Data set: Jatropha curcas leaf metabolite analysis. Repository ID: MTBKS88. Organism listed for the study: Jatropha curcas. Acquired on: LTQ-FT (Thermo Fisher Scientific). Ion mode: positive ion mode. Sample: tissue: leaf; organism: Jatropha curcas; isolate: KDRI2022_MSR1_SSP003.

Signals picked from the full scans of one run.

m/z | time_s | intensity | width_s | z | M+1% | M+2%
203.097 | 3105 | 4.6e3 | 22 | - | - | -
304.634 | 3108 | 1.8e4 | 17 | - | - | -
203.090 | 3108 | 4.6e3 | 40 | - | - | -
632.268 | 3108 | 3.2e3 | 113 | - | - | -
397.213 | 3111 | 2.2e4 | 50 | - | - | -
405.209 | 3111 | 1.1e4 | 144 | 2 | 31 | -
832.400 | 3111 | 9.2e3 | 133 | 1 | 43 | -
609.239 | 3111 | 6.9e3 | 22 | - | - | -
811.877 | 3111 | 6.9e3 | 178 | - | - | -
309.998 | 3111 | 6.8e3 | 30 | - | - | -
1104.709 | 3111 | 4.6e3 | 170 | - | - | -
203.092 | 3111 | 4.4e3 | 11 | - | - | -
397.201 | 3111 | 3.9e3 | 162 | 1 | 22 | -
405.698 | 3111 | 3.8e3 | 90 | - | - | -
577.255 | 3111 | 3.1e3 | 144 | - | - | -
1102.745 | 3111 | 2.7e3 | 79 | - | - | -
811.903 | 3113 | 6.6e3 | 107 | - | - | -
203.425 | 3116 | 3.0e3 | 75 | - | - | -
1101.668 | 3124 | 7.7e3 | 40 | 1 | 41 | -
680.340 | 3124 | 3.9e3 | 26 | - | - | -
203.096 | 3129 | 4.9e3 | 44 | - | - | -
405.714 | 3129 | 2.7e3 | 26 | - | - | -
1123.647 | 3132 | 1.2e4 | 119 | 1 | 67 | -
1101.616 | 3132 | 9.0e3 | 162 | 1 | 69 | -
821.392 | 3132 | 8.4e3 | 170 | 2 | 77 | -
625.249 | 3132 | 4.6e3 | 66 | - | - | -
562.343 | 3132 | 4.5e3 | 154 | - | - | -
398.216 | 3132 | 4.3e3 | 28 | - | - | -
822.898 | 3132 | 3.9e3 | 13 | - | - | -
812.922 | 3132 | 3.5e3 | 23 | - | - | -
818.398 | 3132 | 2.8e3 | 44 | 2 | 105 | -
304.634 | 3134 | 1.7e4 | 49 | 2 | 61 | -
405.447 | 3134 | 9.5e3 | 136 | - | - | -
305.142 | 3134 | 9.2e3 | 33 | - | - | -
821.863 | 3134 | 5.9e3 | 131 | - | - | -
635.298 | 3134 | 4.8e3 | 60 | - | - | -
632.268 | 3134 | 4.4e3 | 55 | - | - | -
270.133 | 3134 | 3.5e3 | 184 | 3 | 40 | -
832.884 | 3134 | 3.2e3 | 31 | - | - | -
270.300 | 3134 | 2.9e3 | 90 | - | - | -
203.425 | 3137 | 3.0e3 | 23 | - | - | -
311.995 | 3140 | 2.8e3 | 36 | - | - | -
631.264 | 3142 | 1.1e4 | 168 | - | - | -
832.901 | 3142 | 8.1e3 | 147 | 1 | 19 | -
309.998 | 3142 | 7.7e3 | 25 | - | - | -
821.361 | 3142 | 6.0e3 | 172 | - | - | -
304.630 | 3142 | 5.8e3 | 23 | - | - | -
829.373 | 3145 | 3.4e3 | 25 | - | - | -
608.268 | 3147 | 8.2e3 | 50 | - | - | -
811.403 | 3150 | 2.1e4 | 50 | - | - | -
405.459 | 3150 | 9.9e3 | 39 | - | - | -
607.241 | 3150 | 5.7e3 | 31 | - | - | -
743.034 | 3150 | 4.6e3 | 20 | - | - | -
607.256 | 3150 | 3.7e3 | 76 | - | - | -
625.266 | 3150 | 2.9e3 | 28 | - | - | -
811.375 | 3152 | 2.2e4 | 178 | 1 | 12 | -
405.447 | 3152 | 9.5e3 | 42 | - | - | -
626.280 | 3152 | 5.3e3 | 178 | - | - | -
826.412 | 3152 | 3.7e3 | 20 | - | - | -
623.261 | 3152 | 3.0e3 | 178 | - | - | -
818.369 | 3152 | 2.9e3 | 13 | 2 | 56 | -
304.644 | 3154 | 1.1e4 | 37 | 2 | 31 | -
308.001 | 3154 | 1.0e4 | 55 | 1 | 13 | -
305.144 | 3154 | 7.9e3 | 23 | - | - | -
203.097 | 3154 | 6.8e3 | 11 | - | - | -
609.238 | 3154 | 6.0e3 | 18 | 1 | 61 | -
405.711 | 3154 | 3.6e3 | 27 | - | - | -
304.647 | 3154 | 3.2e3 | 43 | 2 | 39 | -
270.144 | 3154 | 2.9e3 | 27 | - | - | -
829.391 | 3157 | 2.1e4 | 18 | 2 | 77 | -
397.213 | 3157 | 2.0e4 | 21 | 1 | 19 | -
818.415 | 3157 | 8.0e3 | 52 | - | - | -
570.326 | 3157 | 7.5e3 | 15 | 2 | 73 | -
553.597 | 3157 | 7.4e3 | 13 | 3 | 52 | -
810.338 | 3157 | 7.4e3 | 32 | 2 | 90 | -
801.904 | 3157 | 5.8e3 | 55 | 2 | 61 | -
736.384 | 3157 | 5.7e3 | 24 | 2 | 89 | -
203.091 | 3157 | 5.7e3 | 52 | - | - | -
612.291 | 3157 | 5.1e3 | 170 | - | - | -
1101.668 | 3157 | 4.8e3 | 24 | 1 | 65 | -
405.187 | 3157 | 4.4e3 | 18 | - | - | -
405.438 | 3157 | 3.9e3 | 29 | - | - | -
679.841 | 3157 | 3.7e3 | 155 | - | - | -
405.443 | 3157 | 2.8e3 | 32 | - | - | -
822.365 | 3160 | 3.3e3 | 118 | - | - | -
224.945 | 3160 | 3.2e3 | 79 | - | - | -
311.995 | 3160 | 3.1e3 | 27 | - | - | -
203.092 | 3160 | 2.7e3 | 34 | - | - | -
305.136 | 3162 | 8.7e3 | 31 | - | - | -
203.097 | 3165 | 6.8e3 | 24 | - | - | -
304.634 | 3173 | 1.5e4 | 19 | - | - | -
405.196 | 3173 | 1.1e4 | 19 | - | - | -
829.374 | 3173 | 3.0e3 | 16 | - | - | -
810.877 | 3270 | 5.0e3 | 102 | 1 | 14 | -
810.905 | 3349 | 6.4e3 | 13 | - | - | -
811.422 | 3349 | 4.8e3 | 13 | - | - | -
810.375 | 3349 | 4.6e3 | 13 | 2 | 84 | -
